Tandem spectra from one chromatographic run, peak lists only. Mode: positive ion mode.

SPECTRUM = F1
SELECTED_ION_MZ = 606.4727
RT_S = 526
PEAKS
peak 101.097 46, peak 115.075 68, peak 115.111 61, peak 117.092 102,
peak 173.153 96, peak 175.136 103, peak 269.720 49, peak 289.234 42,
peak 298.740 96, peak 311.219 36, peak 356.769 41, peak 465.364 42,
peak 481.296 62, peak 564.329 36, peak 590.497 52, peak 597.952 293,
peak 598.457 162, peak 598.952 150, peak 599.452 38, peak 599.480 67,
peak 599.727 42, peak 600.933 100, peak 603.504 36, peak 604.421 36,
peak 604.498 56, peak 604.909 39, peak 606.471 1000

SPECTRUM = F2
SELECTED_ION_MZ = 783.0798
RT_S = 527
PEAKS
peak 115.111 81, peak 117.091 81, peak 159.144 32, peak 173.153 162,
peak 174.153 37, peak 175.131 69, peak 186.126 26, peak 231.194 78,
peak 233.174 41, peak 241.201 45, peak 291.213 27, peak 292.216 29,
peak 298.743 27, peak 349.258 29, peak 365.136 64, peak 366.136 31,
peak 369.258 30, peak 407.312 24, peak 465.369 25, peak 733.484 25,
peak 772.587 69, peak 773.084 39, peak 779.586 35, peak 780.232 38,
peak 780.593 981, peak 781.095 996, peak 783.071 1000

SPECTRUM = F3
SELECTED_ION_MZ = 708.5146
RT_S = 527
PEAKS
peak 107.086 56, peak 109.031 56, peak 147.116 61, peak 151.109 54,
peak 174.154 54, peak 208.995 59, peak 237.158 54, peak 239.124 61,
peak 251.054 120, peak 259.196 59, peak 306.751 59, peak 307.111 95,
peak 327.079 188, peak 328.074 171, peak 333.191 68, peak 348.288 64,
peak 355.755 54, peak 365.135 88, peak 383.139 558, peak 384.142 169,
peak 413.961 68, peak 439.205 819, peak 439.316 54, peak 440.205 245,
peak 441.208 73, peak 465.374 83, peak 495.265 408, peak 496.271 186,
peak 607.390 130, peak 663.450 861, peak 663.724 56, peak 664.453 531,
peak 665.448 188, peak 705.945 56, peak 705.992 54, peak 708.507 1000

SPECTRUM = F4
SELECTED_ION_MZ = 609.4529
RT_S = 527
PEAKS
peak 115.111 205, peak 117.090 80, peak 173.153 265, peak 174.154 56,
peak 175.134 96, peak 185.135 57, peak 231.196 122, peak 233.180 69,
peak 243.170 76, peak 291.219 69, peak 298.742 52, peak 327.763 54,
peak 349.265 60, peak 365.295 63, peak 405.323 73, peak 445.299 62,
peak 485.376 60, peak 529.410 63, peak 540.397 69, peak 597.954 327,
peak 598.458 369, peak 598.955 159, peak 599.462 62, peak 600.430 65,
peak 600.933 137, peak 606.467 1000, peak 606.971 801, peak 607.468 505,
peak 607.582 63, peak 609.447 994

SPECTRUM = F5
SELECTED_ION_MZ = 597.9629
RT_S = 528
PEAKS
peak 115.114 264, peak 117.090 283, peak 141.112 340, peak 173.154 943,
peak 175.133 251, peak 214.155 233, peak 231.195 1000, peak 233.176 214,
peak 241.199 176, peak 243.187 157, peak 269.720 302, peak 272.192 163,
peak 289.235 390, peak 298.736 754, peak 299.243 283, peak 301.216 308,
peak 307.256 170, peak 307.724 157, peak 324.896 163, peak 327.761 333,
peak 330.236 170, peak 347.279 220, peak 359.248 157, peak 359.762 151,
peak 378.294 157, peak 385.801 226, peak 387.265 208, peak 444.357 163,
peak 503.371 195, peak 578.519 170, peak 581.436 189, peak 595.430 182,
peak 595.469 189

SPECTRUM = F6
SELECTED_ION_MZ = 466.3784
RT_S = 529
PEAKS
peak 127.115 59, peak 145.018 67, peak 177.105 59, peak 197.117 59,
peak 204.180 56, peak 205.118 53, peak 239.146 50, peak 266.246 67,
peak 271.269 67, peak 294.172 67, peak 351.311 53, peak 356.071 70,
peak 421.359 47, peak 427.358 39, peak 440.455 59, peak 463.353 39,
peak 464.396 64, peak 466.372 1000

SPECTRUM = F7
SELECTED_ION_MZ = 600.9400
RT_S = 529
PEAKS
peak 115.111 274, peak 117.092 267, peak 141.115 92, peak 159.140 124,
peak 173.154 1000, peak 175.135 94, peak 203.167 77, peak 214.155 328,
peak 231.196 349, peak 233.176 265, peak 234.177 92, peak 241.202 108,
peak 243.177 157, peak 261.201 72, peak 269.719 330, peak 272.196 257,
peak 272.698 75, peak 289.235 182, peak 298.739 314, peak 299.242 133,
peak 301.214 105, peak 327.760 162, peak 328.266 175, peak 330.241 143,
peak 330.740 82, peak 359.259 72, peak 369.264 86, peak 388.787 75,
peak 414.815 77, peak 429.286 89, peak 445.315 89, peak 581.377 110,
peak 597.954 717, peak 598.457 937, peak 598.959 517, peak 600.935 305

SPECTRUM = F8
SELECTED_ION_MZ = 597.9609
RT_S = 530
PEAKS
peak 115.112 273, peak 117.091 93, peak 141.112 59, peak 173.154 559,
peak 174.157 56, peak 175.131 97, peak 214.154 92, peak 231.195 190,
peak 232.195 48, peak 233.175 193, peak 241.198 62, peak 243.176 91,
peak 250.202 43, peak 269.720 356, peak 270.220 107, peak 272.198 57,
peak 289.235 107, peak 290.241 37, peak 291.216 45, peak 298.738 225,
peak 299.243 79, peak 301.220 106, peak 307.738 39, peak 327.761 130,
peak 328.263 48, peak 330.241 50, peak 347.278 68, peak 356.780 69,
peak 365.790 38, peak 385.805 38, peak 405.319 76, peak 414.819 57,
peak 415.342 33, peak 463.360 46, peak 581.381 34, peak 597.956 1000

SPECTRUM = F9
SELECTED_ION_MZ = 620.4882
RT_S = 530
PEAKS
peak 115.112 94, peak 117.090 64, peak 226.213 54, peak 251.164 61,
peak 305.089 85, peak 319.753 61, peak 338.236 68, peak 365.135 89,
peak 381.130 56, peak 399.819 56, peak 467.852 56, peak 482.380 64,
peak 598.331 64, peak 598.968 64, peak 608.352 71, peak 608.918 75,
peak 611.984 85, peak 612.474 80, peak 616.938 231, peak 617.439 285,
peak 617.793 61, peak 617.933 285, peak 618.396 54, peak 618.443 127,
peak 618.497 94, peak 618.927 82, peak 620.484 1000

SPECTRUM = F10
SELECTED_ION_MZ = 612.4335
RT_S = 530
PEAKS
peak 115.111 51, peak 117.091 24, peak 173.154 91, peak 174.156 25,
peak 185.136 28, peak 214.156 53, peak 231.195 45, peak 233.176 27,
peak 243.175 76, peak 272.196 47, peak 272.697 29, peak 301.213 36,
peak 330.240 40, peak 429.283 25, peak 487.321 21, peak 530.411 21,
peak 600.430 84, peak 600.934 98, peak 601.435 58, peak 608.946 1000,
peak 609.447 944, peak 609.949 498, peak 610.452 204, peak 612.428 357

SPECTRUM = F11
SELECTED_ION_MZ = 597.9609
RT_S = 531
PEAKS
peak 115.112 320, peak 116.115 51, peak 117.091 175, peak 141.115 49,
peak 159.139 45, peak 173.154 919, peak 174.158 65, peak 175.132 114,
peak 185.136 50, peak 214.156 101, peak 231.196 349, peak 232.198 52,
peak 233.174 159, peak 241.199 93, peak 243.176 109, peak 261.208 55,
peak 269.719 514, peak 270.220 96, peak 272.198 160, peak 289.237 167,
peak 290.240 43, peak 291.216 85, peak 298.740 323, peak 299.242 99,
peak 301.217 92, peak 327.761 171, peak 328.261 69, peak 330.236 53,
peak 347.276 75, peak 356.782 99, peak 357.284 63, peak 359.260 46,
peak 385.801 76, peak 405.322 69, peak 445.310 48, peak 597.956 1000

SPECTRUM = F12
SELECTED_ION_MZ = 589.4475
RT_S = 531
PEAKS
peak 115.111 311, peak 117.091 670, peak 159.133 105, peak 173.153 1000,
peak 174.155 167, peak 175.132 526, peak 203.161 105, peak 219.187 118,
peak 227.198 134, peak 231.152 88, peak 231.196 591, peak 232.184 118,
peak 233.175 425, peak 234.175 121, peak 261.210 114, peak 281.243 98,
peak 289.233 147, peak 290.222 88, peak 291.216 415, peak 309.224 105,
peak 349.255 248, peak 367.269 105, peak 407.307 124, peak 408.309 225,
peak 425.317 144, peak 465.340 95, peak 471.346 157, peak 483.350 88,
peak 524.389 105, peak 541.399 111, peak 581.425 137, peak 582.049 91,
peak 586.440 219, peak 586.507 91, peak 587.429 363, peak 587.489 118

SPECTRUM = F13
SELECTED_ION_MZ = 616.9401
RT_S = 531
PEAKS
peak 115.110 114, peak 117.090 143, peak 127.075 99, peak 139.113 99,
peak 231.194 147, peak 280.189 103, peak 289.234 92, peak 309.273 143,
peak 313.248 96, peak 340.951 92, peak 417.805 103, peak 459.274 88,
peak 512.847 92, peak 533.441 96, peak 601.516 88, peak 608.421 313,
peak 608.922 254, peak 609.420 140, peak 611.965 169, peak 613.425 121,
peak 613.482 121, peak 614.441 140, peak 614.483 99, peak 614.961 151,
peak 615.436 88, peak 616.935 1000

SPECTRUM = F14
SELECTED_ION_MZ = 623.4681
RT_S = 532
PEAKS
peak 97.070 48, peak 117.090 89, peak 133.090 53, peak 173.151 107,
peak 189.165 59, peak 231.193 55, peak 243.158 81, peak 253.232 55,
peak 301.222 48, peak 328.771 61, peak 400.298 55, peak 412.379 53,
peak 521.416 65, peak 546.362 48, peak 570.053 48, peak 597.945 85,
peak 598.462 79, peak 610.945 51, peak 611.972 81, peak 612.477 67,
peak 612.971 81, peak 617.451 48, peak 619.917 196, peak 620.419 249,
peak 620.484 1000, peak 620.987 760, peak 621.376 55, peak 621.493 412,
peak 621.591 57, peak 623.466 687

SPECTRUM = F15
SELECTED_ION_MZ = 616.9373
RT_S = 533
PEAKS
peak 101.064 56, peak 115.111 68, peak 117.089 55, peak 173.154 157,
peak 175.132 73, peak 199.135 44, peak 231.193 55, peak 233.174 50,
peak 291.217 52, peak 309.278 102, peak 365.147 43, peak 579.543 43,
peak 597.965 46, peak 598.452 49, peak 608.417 121, peak 608.920 117,
peak 609.416 96, peak 609.923 59, peak 611.971 80, peak 612.473 101,
peak 612.918 96, peak 613.432 90, peak 613.932 65, peak 614.475 74,
peak 616.932 1000

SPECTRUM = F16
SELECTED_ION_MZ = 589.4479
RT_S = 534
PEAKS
peak 115.072 84, peak 115.112 392, peak 117.090 376, peak 159.140 107,
peak 173.119 84, peak 173.153 1000, peak 174.155 81, peak 175.132 434,
peak 176.134 132, peak 231.193 420, peak 232.190 88, peak 233.174 415,
peak 261.204 91, peak 283.265 91, peak 285.241 81, peak 289.241 100,
peak 291.216 274, peak 292.221 74, peak 349.257 93, peak 407.298 186,
peak 408.305 121, peak 416.319 91, peak 425.301 79, peak 465.337 67,
peak 523.368 77, peak 541.399 79, peak 571.514 79, peak 571.820 72,
peak 581.071 70, peak 581.431 128, peak 586.412 100, peak 586.917 97,
peak 587.423 118, peak 587.750 123

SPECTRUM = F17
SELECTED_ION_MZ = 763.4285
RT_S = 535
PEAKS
peak 111.039 98, peak 117.092 98, peak 143.088 85, peak 169.081 85,
peak 171.122 85, peak 175.132 94, peak 193.082 89, peak 195.064 98,
peak 201.160 89, peak 209.124 89, peak 255.232 234, peak 257.234 85,
peak 269.722 94, peak 283.264 115, peak 289.246 85, peak 309.117 85,
peak 310.149 89, peak 339.330 94, peak 371.101 85, peak 372.247 98,
peak 447.282 85, peak 456.325 89, peak 493.347 98, peak 496.846 85,
peak 507.364 102, peak 514.388 94, peak 555.416 98, peak 578.744 85,
peak 643.483 128, peak 644.474 247, peak 675.520 89, peak 708.568 115,
peak 724.870 89, peak 746.050 89, peak 761.490 119, peak 763.422 1000

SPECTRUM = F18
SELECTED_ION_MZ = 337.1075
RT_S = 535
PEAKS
peak 107.086 63, peak 141.092 80, peak 151.103 90, peak 178.869 63,
peak 335.175 57, peak 335.259 67, peak 337.103 1000

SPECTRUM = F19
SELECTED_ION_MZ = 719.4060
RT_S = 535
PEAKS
peak 117.086 74, peak 155.000 89, peak 173.106 85, peak 177.085 136,
peak 177.113 78, peak 177.171 74, peak 189.108 78, peak 209.158 78,
peak 217.149 100, peak 239.086 155, peak 256.236 129, peak 264.869 92,
peak 279.254 78, peak 281.245 81, peak 283.257 136, peak 297.247 78,
peak 317.226 74, peak 341.773 107, peak 342.347 74, peak 347.279 74,
peak 349.252 74, peak 417.244 89, peak 427.717 74, peak 534.387 85,
peak 535.467 74, peak 555.425 74, peak 560.891 100, peak 566.905 78,
peak 599.449 184, peak 600.446 199, peak 601.450 159, peak 631.327 92,
peak 716.514 92, peak 716.644 81, peak 717.838 103, peak 719.399 1000

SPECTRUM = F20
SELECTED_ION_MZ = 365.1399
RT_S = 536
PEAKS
peak 149.017 41, peak 227.057 34, peak 312.225 29, peak 319.273 32,
peak 323.246 31, peak 363.291 28, peak 365.135 1000

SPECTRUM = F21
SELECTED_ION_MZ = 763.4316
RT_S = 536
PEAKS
peak 117.089 98, peak 118.093 86, peak 141.109 83, peak 149.049 76,
peak 155.135 70, peak 156.181 67, peak 159.144 70, peak 195.062 61,
peak 214.158 70, peak 220.065 61, peak 237.158 70, peak 245.194 67,
peak 254.172 67, peak 255.236 131, peak 282.095 61, peak 288.158 67,
peak 309.130 61, peak 337.220 64, peak 347.283 70, peak 352.220 67,
peak 359.244 64, peak 379.307 67, peak 465.335 64, peak 495.464 76,
peak 556.412 67, peak 621.420 64, peak 643.482 220, peak 644.478 199,
peak 645.473 95, peak 662.495 76, peak 663.490 104, peak 759.497 83,
peak 760.418 73, peak 760.572 73, peak 761.553 125, peak 763.424 1000

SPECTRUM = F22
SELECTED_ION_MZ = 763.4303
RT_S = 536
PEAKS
peak 141.116 66, peak 142.940 61, peak 144.098 61, peak 147.123 61,
peak 153.095 61, peak 155.107 63, peak 189.113 63, peak 221.078 66,
peak 226.955 66, peak 227.203 77, peak 233.169 72, peak 239.089 58,
peak 244.165 63, peak 255.086 61, peak 255.229 121, peak 283.253 99,
peak 291.216 105, peak 339.249 69, peak 349.286 61, peak 375.206 69,
peak 380.761 69, peak 435.296 63, peak 500.371 63, peak 577.525 105,
peak 643.471 361, peak 659.472 66, peak 690.448 66, peak 728.144 74,
peak 759.494 77, peak 759.529 58, peak 760.634 88, peak 761.520 77,
peak 761.660 58, peak 763.421 1000

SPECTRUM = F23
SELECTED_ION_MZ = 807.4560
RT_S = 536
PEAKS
peak 115.109 56, peak 117.091 108, peak 135.081 54, peak 143.107 62,
peak 167.104 51, peak 174.183 59, peak 219.122 56, peak 219.161 54,
peak 231.193 56, peak 233.179 48, peak 238.224 51, peak 241.217 54,
peak 245.235 54, peak 247.244 65, peak 263.086 59, peak 309.270 62,
peak 337.096 56, peak 365.136 83, peak 389.289 54, peak 507.359 51,
peak 540.406 59, peak 576.188 56, peak 576.376 59, peak 579.433 70,
peak 592.901 51, peak 673.883 51, peak 706.482 48, peak 707.495 48,
peak 794.534 51, peak 796.536 51, peak 803.594 116, peak 804.582 59,
peak 804.760 59, peak 805.580 156, peak 805.699 110, peak 807.449 1000

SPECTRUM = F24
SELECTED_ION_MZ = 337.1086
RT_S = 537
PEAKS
peak 116.981 66, peak 195.068 58, peak 223.155 61, peak 267.266 53,
peak 280.815 55, peak 337.105 1000

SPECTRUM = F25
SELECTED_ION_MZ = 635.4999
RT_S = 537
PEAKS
peak 111.079 310, peak 115.115 704, peak 117.092 366, peak 135.109 324,
peak 157.123 296, peak 173.112 296, peak 173.152 1000, peak 186.123 338,
peak 256.253 380, peak 283.260 465, peak 299.744 366, peak 301.215 324,
peak 326.866 310, peak 337.220 310, peak 384.303 324, peak 386.298 296,
peak 421.290 338, peak 485.320 338, peak 575.277 366, peak 603.575 648,
peak 611.435 352, peak 612.989 338, peak 626.979 549, peak 627.480 774,
peak 627.971 507, peak 629.982 380, peak 632.457 324, peak 632.496 380,
peak 632.567 310, peak 632.935 366, peak 633.425 296, peak 633.521 605

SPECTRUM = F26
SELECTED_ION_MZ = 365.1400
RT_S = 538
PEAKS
peak 141.113 49, peak 151.099 51, peak 158.966 45, peak 193.137 58,
peak 243.094 47, peak 365.138 1000

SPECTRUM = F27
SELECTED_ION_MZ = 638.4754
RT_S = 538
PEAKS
peak 115.078 82, peak 121.102 58, peak 145.104 58, peak 173.152 190,
peak 174.154 60, peak 175.132 94, peak 197.109 65, peak 215.161 58,
peak 243.184 70, peak 310.320 75, peak 327.762 99, peak 330.735 60,
peak 349.287 58, peak 603.524 113, peak 626.977 199, peak 627.475 262,
peak 629.456 197, peak 629.959 65, peak 635.369 60, peak 635.413 72,
peak 635.488 882, peak 635.989 752, peak 636.492 601, peak 636.938 135,
peak 638.467 1000

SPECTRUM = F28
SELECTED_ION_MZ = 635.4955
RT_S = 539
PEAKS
peak 99.042 17, peak 101.098 26, peak 115.112 83, peak 117.090 66,
peak 173.156 46, peak 175.133 24, peak 231.196 60, peak 233.173 67,
peak 269.722 23, peak 283.261 28, peak 298.736 24, peak 299.246 27,
peak 339.285 33, peak 359.274 18, peak 389.249 25, peak 464.885 17,
peak 626.977 161, peak 627.476 99, peak 627.979 54, peak 628.479 28,
peak 629.450 45, peak 629.956 22, peak 632.447 17, peak 633.090 17,
peak 633.464 33, peak 633.534 32, peak 633.585 19, peak 635.489 1000

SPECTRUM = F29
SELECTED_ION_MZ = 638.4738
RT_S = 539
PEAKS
peak 115.076 46, peak 115.111 124, peak 116.118 41, peak 117.091 109,
peak 159.138 49, peak 173.153 120, peak 231.196 41, peak 233.175 96,
peak 241.201 84, peak 250.202 41, peak 251.181 34, peak 269.719 41,
peak 270.222 42, peak 289.239 78, peak 298.740 63, peak 299.747 50,
peak 327.765 102, peak 339.293 42, peak 369.248 33, peak 601.431 34,
peak 619.118 33, peak 626.979 144, peak 627.479 130, peak 627.979 126,
peak 628.484 50, peak 629.453 85, peak 629.954 107, peak 630.452 34,
peak 635.489 1000, peak 635.991 813, peak 636.097 39, peak 636.492 361,
peak 636.590 32, peak 638.468 736

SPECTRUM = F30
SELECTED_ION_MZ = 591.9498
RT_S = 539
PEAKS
peak 91.055 125, peak 107.085 131, peak 110.105 125, peak 117.093 250,
peak 173.154 369, peak 175.127 159, peak 234.170 131, peak 240.272 159,
peak 241.226 142, peak 255.232 142, peak 269.719 182, peak 272.196 131,
peak 277.178 153, peak 279.231 125, peak 283.258 193, peak 287.255 153,
peak 298.276 125, peak 324.319 148, peak 397.443 148, peak 503.877 119,
peak 560.486 125, peak 571.528 153, peak 572.526 125, peak 572.561 159,
peak 582.924 239, peak 588.410 142, peak 588.566 352, peak 589.393 262,
peak 589.441 216, peak 589.744 125, peak 591.946 1000

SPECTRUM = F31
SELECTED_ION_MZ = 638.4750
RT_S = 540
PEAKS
peak 115.111 66, peak 116.116 35, peak 117.091 76, peak 173.152 149,
peak 174.157 28, peak 175.133 46, peak 231.195 81, peak 233.175 54,
peak 241.201 31, peak 269.717 74, peak 272.201 41, peak 289.235 23,
peak 298.738 65, peak 327.761 26, peak 347.282 22, peak 356.785 31,
peak 626.973 155, peak 627.477 148, peak 627.976 45, peak 628.478 37,
peak 628.989 21, peak 629.456 81, peak 629.963 41, peak 635.489 1000,
peak 635.990 845, peak 636.494 489, peak 638.468 874

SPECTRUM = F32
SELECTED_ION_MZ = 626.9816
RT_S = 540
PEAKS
peak 115.112 504, peak 117.093 137, peak 173.153 512, peak 231.195 238,
peak 232.197 79, peak 233.173 329, peak 241.197 118, peak 243.180 238,
peak 269.719 545, peak 271.721 74, peak 272.191 99, peak 281.248 88,
peak 290.243 77, peak 291.223 121, peak 298.747 99, peak 308.739 77,
peak 311.222 71, peak 328.266 104, peak 356.792 189, peak 359.757 77,
peak 374.187 74, peak 406.319 77, peak 603.404 71, peak 622.935 79,
peak 624.552 77, peak 624.622 71, peak 624.793 195, peak 625.134 184,
peak 625.471 101, peak 626.976 1000

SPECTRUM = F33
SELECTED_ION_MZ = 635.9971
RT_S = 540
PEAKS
peak 115.112 106, peak 117.091 73, peak 173.154 147, peak 174.158 28,
peak 175.133 62, peak 215.129 21, peak 231.195 106, peak 232.196 20,
peak 233.174 47, peak 234.177 31, peak 269.718 29, peak 289.239 26,
peak 291.215 30, peak 298.737 28, peak 301.220 18, peak 327.763 28,
peak 339.292 22, peak 356.782 23, peak 371.244 34, peak 385.798 31,
peak 543.396 18, peak 626.976 290, peak 627.477 158, peak 627.977 76,
peak 628.985 23, peak 629.455 52, peak 629.962 29, peak 633.546 27,
peak 635.991 1000

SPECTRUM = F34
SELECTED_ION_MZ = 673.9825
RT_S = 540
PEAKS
peak 96.935 131, peak 133.091 112, peak 171.958 107, peak 173.155 173,
peak 174.155 177, peak 191.137 149, peak 231.188 103, peak 233.172 126,
peak 298.740 177, peak 308.229 107, peak 309.281 117, peak 332.157 112,
peak 337.279 107, peak 404.230 112, peak 447.282 140, peak 550.505 107,
peak 562.370 103, peak 575.840 103, peak 640.429 107, peak 662.984 360,
peak 663.466 210, peak 664.482 103, peak 665.456 103, peak 669.797 103,
peak 670.456 107, peak 670.504 196, peak 671.156 103, peak 671.499 458,
peak 671.999 1000, peak 673.978 930

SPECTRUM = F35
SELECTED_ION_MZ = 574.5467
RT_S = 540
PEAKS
peak 109.102 89, peak 166.144 89, peak 173.153 78, peak 175.132 120,
peak 199.165 89, peak 213.174 78, peak 227.201 217, peak 241.215 128,
peak 241.253 85, peak 251.880 85, peak 255.230 295, peak 256.234 62,
peak 269.207 74, peak 269.243 147, peak 281.250 89, peak 283.261 1000,
peak 284.266 128, peak 285.259 78, peak 297.264 74, peak 299.214 78,
peak 303.189 89, peak 311.249 93, peak 312.260 74, peak 313.206 74,
peak 321.918 78, peak 331.219 78, peak 354.272 81, peak 425.303 78,
peak 477.416 136, peak 505.427 85, peak 519.432 74, peak 534.999 81,
peak 557.516 236, peak 558.533 78, peak 561.513 74, peak 572.515 62

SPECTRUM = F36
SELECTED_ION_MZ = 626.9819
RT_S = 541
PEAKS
peak 115.112 192, peak 117.091 164, peak 173.154 497, peak 174.159 84,
peak 175.133 114, peak 214.154 107, peak 231.195 314, peak 232.196 65,
peak 233.175 156, peak 243.176 98, peak 255.158 58, peak 269.721 131,
peak 270.222 125, peak 272.198 143, peak 281.246 59, peak 289.235 167,
peak 290.240 62, peak 291.218 66, peak 298.738 325, peak 301.215 67,
peak 301.716 61, peak 327.762 143, peak 328.260 117, peak 330.239 101,
peak 347.287 58, peak 356.783 100, peak 357.287 59, peak 385.799 90,
peak 405.315 65, peak 414.824 69, peak 424.336 57, peak 623.481 66,
peak 624.495 82, peak 624.789 150, peak 625.124 57, peak 626.976 1000

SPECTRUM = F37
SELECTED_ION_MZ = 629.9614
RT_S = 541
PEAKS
peak 115.112 243, peak 116.117 89, peak 117.091 197, peak 173.153 666,
peak 174.153 169, peak 175.133 167, peak 176.136 89, peak 189.146 89,
peak 231.197 410, peak 233.174 297, peak 241.205 169, peak 243.177 208,
peak 269.720 279, peak 270.221 215, peak 272.200 183, peak 289.236 103,
peak 291.217 124, peak 298.738 297, peak 299.242 238, peak 301.215 275,
peak 301.716 94, peak 327.761 211, peak 330.243 160, peak 347.279 98,
peak 356.785 92, peak 371.247 92, peak 385.806 101, peak 405.321 133,
peak 503.344 128, peak 626.437 89, peak 626.974 947, peak 627.379 94,
peak 627.477 1000, peak 627.976 563, peak 629.956 382

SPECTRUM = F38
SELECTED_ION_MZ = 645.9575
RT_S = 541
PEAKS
peak 89.060 91, peak 133.104 99, peak 173.161 139, peak 202.043 95,
peak 225.182 127, peak 243.128 91, peak 249.145 95, peak 251.161 95,
peak 255.231 135, peak 262.197 111, peak 279.194 119, peak 309.280 95,
peak 327.765 119, peak 336.308 91, peak 354.036 91, peak 369.001 91,
peak 441.331 95, peak 575.954 99, peak 627.541 155, peak 637.411 115,
peak 637.979 115, peak 638.807 147, peak 641.948 310, peak 642.460 290,
peak 642.612 103, peak 642.947 119, peak 643.447 123, peak 643.522 226,
peak 645.952 1000

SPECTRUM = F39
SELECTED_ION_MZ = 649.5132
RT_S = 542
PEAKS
peak 117.091 71, peak 127.144 49, peak 173.154 122, peak 228.040 53,
peak 251.167 51, peak 264.158 49, peak 307.097 59, peak 309.218 87,
peak 335.149 55, peak 337.104 103, peak 349.156 49, peak 385.817 51,
peak 445.257 57, peak 482.368 53, peak 532.389 51, peak 584.748 47,
peak 585.041 47, peak 626.982 67, peak 634.618 51, peak 640.992 89,
peak 641.490 89, peak 645.949 426, peak 646.033 51, peak 646.454 460,
peak 646.956 272, peak 647.460 154, peak 647.514 87, peak 649.504 1000

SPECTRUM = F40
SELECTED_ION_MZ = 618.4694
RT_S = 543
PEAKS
peak 115.074 100, peak 115.113 206, peak 117.091 269, peak 173.153 1000,
peak 174.160 135, peak 175.133 424, peak 231.196 513, peak 232.197 181,
peak 233.173 504, peak 234.181 77, peak 251.190 106, peak 283.263 77,
peak 289.239 155, peak 290.231 89, peak 291.217 367, peak 297.276 86,
peak 349.255 249, peak 350.253 115, peak 365.306 69, peak 407.299 95,
peak 415.821 83, peak 465.334 103, peak 466.355 89, peak 474.354 86,
peak 523.382 80, peak 581.432 123, peak 582.428 80, peak 590.401 72,
peak 599.434 89, peak 615.932 149, peak 616.438 361, peak 616.932 69

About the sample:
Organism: Homo sapiens
MS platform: maXis
Preparation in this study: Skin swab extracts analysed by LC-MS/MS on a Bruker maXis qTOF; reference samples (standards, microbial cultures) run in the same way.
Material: skin swab
Dataset: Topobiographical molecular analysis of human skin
